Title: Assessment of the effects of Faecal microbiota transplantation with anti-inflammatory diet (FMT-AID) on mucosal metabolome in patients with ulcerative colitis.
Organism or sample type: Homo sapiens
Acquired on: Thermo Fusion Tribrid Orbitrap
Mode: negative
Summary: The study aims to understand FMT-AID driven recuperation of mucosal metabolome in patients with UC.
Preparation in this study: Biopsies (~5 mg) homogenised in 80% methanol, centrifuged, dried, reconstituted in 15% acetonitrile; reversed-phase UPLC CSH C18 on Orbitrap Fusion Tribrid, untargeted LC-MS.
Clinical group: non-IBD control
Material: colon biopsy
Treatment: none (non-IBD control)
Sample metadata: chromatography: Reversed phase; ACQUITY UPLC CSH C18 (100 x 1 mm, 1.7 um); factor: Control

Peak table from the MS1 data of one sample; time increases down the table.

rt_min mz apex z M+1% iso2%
10.73 391.2980 8.1e3 - - -
10.76 395.2439 4.6e4 - - -
10.76 383.1385 3.5e4 - - -
10.76 276.1721 1.9e4 - - -
10.76 600.2037 1.7e4 - - -
10.76 303.2003 1.7e4 - - -
10.76 403.1638 1.4e4 - - -
10.76 492.1823 1.2e4 - - -
10.76 117.9248 1.2e4 - - -
10.76 375.2536 1.1e4 - - -
10.79 355.1583 9.6e4 - - -
10.79 568.2659 6.8e4 1 34 -
10.79 638.3313 6.6e4 1 34 -
10.79 532.3021 6.5e4 1 26 -
10.79 442.1666 4.6e4 - - -
10.79 353.2158 3.4e4 - - -
10.79 405.1740 3.2e4 - - -
10.79 564.2403 2.6e4 - - -
10.79 337.1844 2.0e4 - - -
10.79 285.1263 1.9e4 - - -
10.79 539.4323 1.7e4 - - -
10.79 325.1735 1.6e4 - - -
10.79 187.9418 1.6e4 - - -
10.79 594.3963 1.3e4 - - -
10.79 402.2495 1.2e4 - - -
10.82 464.3342 3.8e4 - - -
10.82 421.2267 2.8e4 - - -
10.82 367.2313 2.8e4 - - -
10.82 351.2541 2.4e4 - - -
10.82 381.2471 2.3e4 - - -
10.82 311.1794 2.2e4 - - -
10.82 437.3037 1.9e4 - - -
10.82 166.9985 1.8e4 - - -
10.82 464.2009 1.6e4 - - -
10.82 130.9289 1.5e4 - - -
10.82 419.2652 1.4e4 - - -
10.82 227.1290 1.2e4 - - -
10.82 437.3271 1.1e4 - - -
10.85 299.2230 4.7e4 - - -
10.85 612.3309 4.4e4 - - -
10.85 301.2386 3.9e4 - - -
10.85 510.3200 3.0e4 - - -
10.85 265.1566 1.3e4 - - -
10.85 395.2630 1.2e4 - - -
10.85 116.0783 1.0e4 - - -
10.88 435.2508 1.1e5 1 27 -
10.88 632.3184 9.3e4 1 32 -
10.88 496.3410 8.9e4 1 26 -
10.88 447.3328 8.2e4 1 30 -
10.88 554.3019 5.6e4 - - -
10.88 299.0311 4.2e4 - - -
10.88 333.2206 4.1e4 - - -
10.88 464.3363 3.7e4 - - -
10.88 504.3098 3.2e4 - - -
10.88 554.4791 3.0e4 1 35 -
10.88 747.3997 2.7e4 - - -
10.88 650.2768 2.7e4 - - -
10.88 319.1915 2.2e4 - - -
10.88 335.2174 1.7e4 - - -
10.88 321.2202 1.4e4 - - -
10.88 133.0141 1.4e4 - - -
10.88 169.0869 1.2e4 - - -
10.88 339.2120 1.1e4 - - -
10.88 445.3327 9.6e3 - - -
10.88 515.2815 8.4e3 - - -
10.91 458.2680 9.9e4 1 24 -
10.91 529.2809 9.7e4 1 31 -
10.91 477.3432 5.1e4 1 30 -
10.91 528.2734 3.3e4 - - -
10.91 494.3254 2.6e4 - - -
10.91 367.2465 1.7e4 - - -
10.94 173.5381 5.4e4 - - -
10.94 544.2663 4.9e4 1 24 -
10.94 487.2911 4.5e4 - - -
10.94 383.3532 2.0e4 - - -
10.94 339.2539 1.9e4 - - -
10.94 727.4181 1.8e4 - - -
10.94 91.0060 1.4e4 - - -
10.94 376.2342 1.4e4 - - -
10.94 277.1808 8.1e3 - - -
10.97 463.2915 2.8e4 - - -
10.97 392.2290 2.3e4 - - -
10.97 347.2439 1.6e4 - - -
10.97 532.3414 1.6e4 - - -
10.97 535.4014 1.2e4 - - -
10.97 394.3327 1.1e4 - - -
10.97 125.0355 7.1e3 - - -
11.00 514.2784 4.9e4 - - -
11.00 423.2519 4.6e4 1 18 -
11.00 365.2698 4.3e4 - - -
11.00 554.3831 3.0e4 - - -
11.00 435.2881 2.4e4 - - -
11.00 461.3274 2.4e4 - - -
11.00 463.3434 2.4e4 - - -
11.00 537.4162 1.4e4 - - -
11.00 507.3694 1.4e4 - - -
11.00 321.2112 1.3e4 - - -
11.00 724.5299 1.3e4 - - -
11.00 467.3145 1.3e4 - - -
11.00 389.2699 1.2e4 - - -
11.00 315.2544 1.0e4 - - -
11.00 138.0559 9.5e3 - - -
11.00 481.2565 7.7e3 - - -
11.03 826.5613 1.2e5 1 50 -
11.03 747.5665 6.8e4 - - -
11.03 584.3205 4.4e4 - - -
11.03 622.3368 3.5e4 - - -
11.03 420.2603 2.8e4 - - -
11.03 614.3465 2.1e4 - - -
11.03 470.1974 2.0e4 - - -
11.03 465.3584 1.6e4 - - -
11.03 283.2281 1.5e4 - - -
11.03 404.2654 1.3e4 - - -
11.03 477.2502 1.2e4 - - -
11.03 240.0807 9.1e3 - - -
11.03 156.0665 8.6e3 - - -
11.03 135.0308 7.7e3 - - -
11.06 257.2124 5.7e4 - - -
11.06 566.3106 2.4e4 - - -
11.06 587.3734 9.1e3 - - -
11.09 626.2769 5.0e4 - - -
11.09 557.3205 2.6e4 - - -
11.09 135.0823 2.5e4 - - -
11.09 612.2618 2.4e4 - - -
11.09 325.2386 2.0e4 - - -
11.09 135.0839 1.4e4 - - -
11.09 602.4543 1.2e4 - - -
11.09 127.0147 1.0e4 - - -
11.12 590.3465 7.2e4 1 36 -
11.12 540.4730 5.0e4 1 28 -
11.12 329.2700 2.4e4 - - -
11.12 540.1812 1.8e4 - - -
11.15 947.6121 1.0e5 1 52 -
11.15 653.4060 3.0e4 - - -
11.15 113.0692 1.9e4 - - -
11.15 973.6281 1.6e4 - - -
11.15 113.0705 1.1e4 - - -
11.18 520.2659 8.7e4 1 24 -
11.18 513.3224 5.0e4 - - -
11.18 552.2041 3.4e4 - - -
11.18 368.2808 3.2e4 - - -
11.18 336.2547 3.1e4 - - -
11.18 91.0132 3.1e4 - - -
11.18 452.2550 2.5e4 - - -
11.18 383.1897 2.4e4 - - -
11.18 380.2810 1.6e4 - - -
11.18 902.5899 1.6e4 - - -
11.18 593.3577 1.4e4 - - -
11.18 445.2726 9.2e3 - - -
11.21 485.2822 1.0e5 1 24 13
11.21 701.4275 8.4e4 - - -
11.21 655.4219 8.2e4 1 41 -
11.21 381.1741 7.0e4 - - -
11.21 610.3367 3.9e4 1 23 -
11.21 377.2827 3.7e4 - - -
11.21 321.2436 3.0e4 - - -
11.21 360.2545 2.4e4 - - -
11.21 297.1627 1.3e4 - - -
11.21 421.2365 1.2e4 - - -
11.21 311.2299 1.1e4 - - -
11.21 581.2548 1.0e4 - - -
11.21 227.0482 9.9e3 - - -
11.21 325.2506 9.3e3 - - -
11.21 405.2411 7.7e3 - - -
11.24 546.3930 1.2e5 1 29 -
11.24 750.5456 8.0e4 1 46 -
11.24 748.5294 7.4e4 1 43 -
11.24 451.2832 6.5e4 - - -
11.24 681.2968 4.0e4 1 33 -
11.24 468.1829 2.2e4 - - -
11.24 592.3261 2.2e4 - - -
11.24 433.2722 2.0e4 - - -
11.24 700.5294 1.5e4 - - -
11.24 429.1797 1.5e4 - - -
11.24 742.5401 1.4e4 - - -
11.24 400.2526 1.4e4 - - -
11.24 467.3745 1.2e4 - - -
11.24 724.5300 1.1e4 - - -
11.24 487.3427 1.1e4 - - -
11.24 424.2556 1.1e4 - - -
11.24 483.3698 9.8e3 - - -
11.24 103.0035 8.4e3 - - -
11.24 293.2123 8.3e3 - - -
11.24 232.9319 7.4e3 - - -
11.27 319.2280 1.2e5 1 21 -
11.27 634.3341 1.0e5 1 29 -
11.27 518.3616 9.5e4 1 29 -
11.27 449.2676 8.3e4 - - -
11.27 556.3177 6.3e4 - - -
11.27 342.2650 5.0e4 - - -
11.27 350.2702 2.9e4 - - -
11.27 652.2926 2.4e4 - - -
11.27 716.5244 1.9e4 - - -
11.27 558.3144 1.9e4 - - -
11.27 381.3377 1.8e4 - - -
11.27 299.2018 1.5e4 - - -
11.27 580.3260 1.4e4 - - -
11.27 582.3417 1.4e4 - - -
11.27 421.2723 1.3e4 - - -
11.27 353.2698 1.2e4 - - -
11.27 123.0086 6.9e3 - - -
11.30 506.3251 3.9e4 - - -
11.30 999.6437 3.6e4 - - -
11.30 566.3201 2.6e4 - - -
11.33 693.4123 4.5e4 1 43 -
11.33 957.5963 3.2e4 - - -
11.33 551.3468 2.9e4 - - -
11.33 119.5731 2.5e4 - - -
11.33 628.3470 1.6e4 - - -
11.33 119.5745 1.2e4 - - -
11.33 738.5092 8.3e3 - - -
11.33 100.9220 5.9e3 - - -
11.36 568.3259 8.2e4 1 26 -
11.36 494.3619 6.6e4 1 30 -
11.36 550.3152 6.3e4 1 24 -
11.36 578.2193 5.9e4 1 22 -
11.36 478.1729 4.4e4 - - -
11.36 478.4115 4.4e4 - - -
11.36 361.2154 3.3e4 - - -
11.36 457.2271 2.9e4 - - -
11.36 462.2993 2.4e4 - - -
11.36 608.2522 1.6e4 - - -
11.36 726.5454 1.4e4 - - -
11.36 489.3062 1.2e4 - - -
11.36 520.3778 1.1e4 - - -
11.36 479.3347 8.4e3 - - -
11.39 479.2655 4.3e4 1 22 -
11.39 447.2518 3.9e4 - - -
11.39 616.3624 3.8e4 - - -
11.39 538.3148 3.5e4 - - -
11.39 748.5695 2.9e4 - - -
11.39 600.3531 2.3e4 - - -
11.39 450.2713 2.1e4 - - -
11.39 425.3642 1.7e4 - - -
11.39 720.4980 1.1e4 - - -
11.39 130.9285 1.1e4 - - -
11.39 291.1640 9.7e3 - - -
11.42 331.2644 1.1e5 1 23 -
11.42 455.2654 3.9e4 1 32 -
11.42 356.2809 1.7e4 - - -
11.42 312.2546 1.2e4 - - -
11.42 180.0301 9.2e3 - - -
11.45 436.1851 5.2e4 - - -
11.45 436.3509 1.3e4 - - -
11.45 622.3347 1.1e4 - - -
11.47 325.2173 4.1e4 - - -
11.47 109.0705 3.1e4 - - -
11.47 433.8666 2.9e4 - - -
11.47 438.7208 2.8e4 - - -
11.47 109.0717 1.5e4 - - -
11.47 109.3213 1.1e4 - - -
11.47 327.2907 9.5e3 - - -
11.50 436.3014 1.1e5 1 22 -
11.50 536.2086 1.0e5 1 29 -
11.50 436.3844 7.8e4 1 23 -
11.50 419.3016 7.5e4 1 21 -
11.50 436.1780 6.9e4 - - -
11.50 436.2978 6.4e4 1 38 -
11.50 436.3064 4.4e4 - - -
11.50 566.2415 3.6e4 - - -
11.50 401.1427 2.8e4 - - -
11.50 91.0128 2.4e4 - - -
11.50 436.3112 2.4e4 - - -
11.50 257.2276 2.1e4 - - -
11.50 227.2017 1.8e4 - - -
11.50 285.2436 1.8e4 - - -
11.50 572.2580 1.6e4 - - -
11.50 269.1314 1.6e4 - - -
11.50 436.1985 1.5e4 - - -
11.50 369.2050 1.4e4 - - -
11.50 431.1757 1.4e4 - - -
11.50 748.4605 9.8e3 - - -
11.53 173.5387 7.3e4 - - -
11.53 326.2703 1.9e4 - - -
11.53 439.2831 1.3e4 - - -
11.53 400.3428 1.2e4 - - -
11.53 973.7968 1.2e4 - - -
11.53 157.0869 7.5e3 - - -
11.56 277.2174 8.6e4 1 20 -
11.56 368.2470 1.3e4 - - -
11.56 164.0716 7.0e3 - - -
11.59 486.2991 8.9e4 1 26 -
11.59 594.3407 2.5e4 - - -
11.59 534.2813 1.9e4 - - -
11.59 311.1793 1.7e4 - - -
11.59 325.1957 1.5e4 - - -
11.59 517.3905 1.1e4 - - -
11.59 280.2364 9.9e3 - - -
11.59 481.2573 8.6e3 - - -
11.59 140.0352 8.2e3 - - -
11.59 771.5190 7.8e3 - - -
11.62 804.5778 7.9e4 1 50 17
11.62 483.2729 7.5e4 - - -
11.62 478.3301 5.2e4 1 24 -
11.62 506.2868 3.3e4 - - -
11.62 392.2082 2.8e4 - - -
11.62 778.5600 2.6e4 - - -
11.62 516.3460 2.6e4 - - -
11.62 489.3585 2.0e4 - - -
11.62 173.9261 1.7e4 - - -
11.62 626.3686 1.3e4 - - -
11.62 724.5294 1.1e4 - - -
11.62 297.1628 1.1e4 - - -
11.62 776.5434 8.5e3 - - -
11.62 738.5088 8.1e3 - - -
11.62 666.0598 7.5e3 - - -
11.65 830.5928 5.2e4 1 52 20
11.65 612.3522 4.9e4 - - -
11.65 580.3623 4.7e4 1 36 -
11.65 370.2965 3.8e4 - - -
11.65 668.4568 3.4e4 1 51 -
11.65 854.5928 2.5e4 - - -
11.65 599.5006 2.3e4 - - -
11.65 509.3446 1.8e4 - - -
11.65 605.4423 1.6e4 - - -
11.65 391.2885 1.4e4 - - -
11.65 762.5083 1.3e4 - - -
11.65 448.2551 9.5e3 - - -
11.68 562.2244 6.0e4 1 27 -
11.68 592.2572 5.3e4 1 25 -
11.68 496.2682 3.4e4 1 27 -
11.68 462.1845 3.4e4 - - -
11.68 462.4101 3.4e4 - - -
11.68 467.2783 2.0e4 - - -
11.68 443.2477 1.9e4 - - -
11.68 429.2864 1.5e4 - - -
11.68 338.2703 1.3e4 - - -
11.68 462.2698 1.2e4 - - -
11.71 378.3015 2.0e4 - - -
11.71 115.5744 1.9e4 - - -
11.71 574.4783 1.6e4 - - -
11.71 538.3515 1.5e4 - - -
11.71 312.9730 1.4e4 - - -
11.71 401.1482 1.3e4 - - -
11.71 115.5757 9.2e3 - - -
11.74 508.3410 7.2e4 - - -
11.74 492.3096 7.0e4 1 23 -
11.74 462.3177 4.9e4 1 32 -
11.74 462.3246 2.3e4 - - -
11.74 462.3300 1.6e4 - - -
11.74 310.1779 1.3e4 - - -
11.74 402.3017 1.2e4 - - -
11.74 325.1481 8.9e3 - - -
11.77 353.1427 5.9e4 - - -
11.77 494.3253 5.8e4 1 27 -
11.77 353.3063 1.8e4 - - -
11.77 311.1794 1.5e4 - - -
11.77 182.0458 1.3e4 - - -
11.77 325.1753 1.1e4 - - -
11.80 230.9970 8.9e4 - - -
11.80 572.4817 5.1e4 - - -
11.80 353.2006 4.6e4 - - -
11.80 412.1925 4.4e4 - - -
11.80 173.5396 4.2e4 - - -
11.80 253.2174 3.4e4 - - -
11.80 249.1531 1.9e4 - - -
11.80 353.1794 1.6e4 - - -
11.80 91.0061 8.9e3 - - -
11.83 619.2893 6.5e4 1 32 -
11.83 610.2681 1.5e4 - - -
11.83 138.0559 1.1e4 - - -
11.86 597.3049 5.8e4 - - -
11.86 548.2975 3.2e4 - - -
11.86 518.2867 3.1e4 - - -
11.86 369.1742 2.4e4 - - -
11.86 391.2623 1.6e4 - - -
11.86 393.2408 1.6e4 - - -
11.86 260.0279 1.4e4 - - -
11.86 660.2447 1.4e4 - - -
11.86 710.3506 1.4e4 - - -
11.86 174.9605 1.3e4 - - -
11.86 325.1958 1.2e4 - - -
11.89 393.1719 4.1e4 - - -
11.89 130.9469 2.3e4 - - -
11.89 574.4229 2.2e4 - - -
11.89 598.2743 1.8e4 - - -
11.89 148.9389 1.8e4 - - -
11.89 324.8824 1.8e4 - - -
11.89 130.9277 1.6e4 - - -
11.89 471.2423 1.5e4 - - -
11.89 498.2895 1.3e4 - - -
11.89 455.1426 1.2e4 - - -
11.89 528.2636 1.1e4 - - -
11.89 544.2676 9.3e3 - - -
11.89 433.2365 8.1e3 - - -
11.89 327.2332 7.8e3 - - -
11.92 98.9390 1.2e5 - - -
11.92 146.9232 1.0e5 - - -
11.92 194.9243 6.8e4 - - -
11.92 322.8869 5.2e4 - - -
11.92 102.9333 3.3e4 - - -
11.92 160.9768 2.3e4 - - -
11.92 419.2398 2.2e4 - - -
11.92 407.1876 2.1e4 - - -
11.92 102.9377 2.0e4 - - -
11.92 226.9661 2.0e4 - - -
11.92 327.0157 1.9e4 - - -
11.92 218.9635 1.8e4 - - -
11.92 532.3024 1.8e4 - - -
11.92 100.9220 1.6e4 - - -
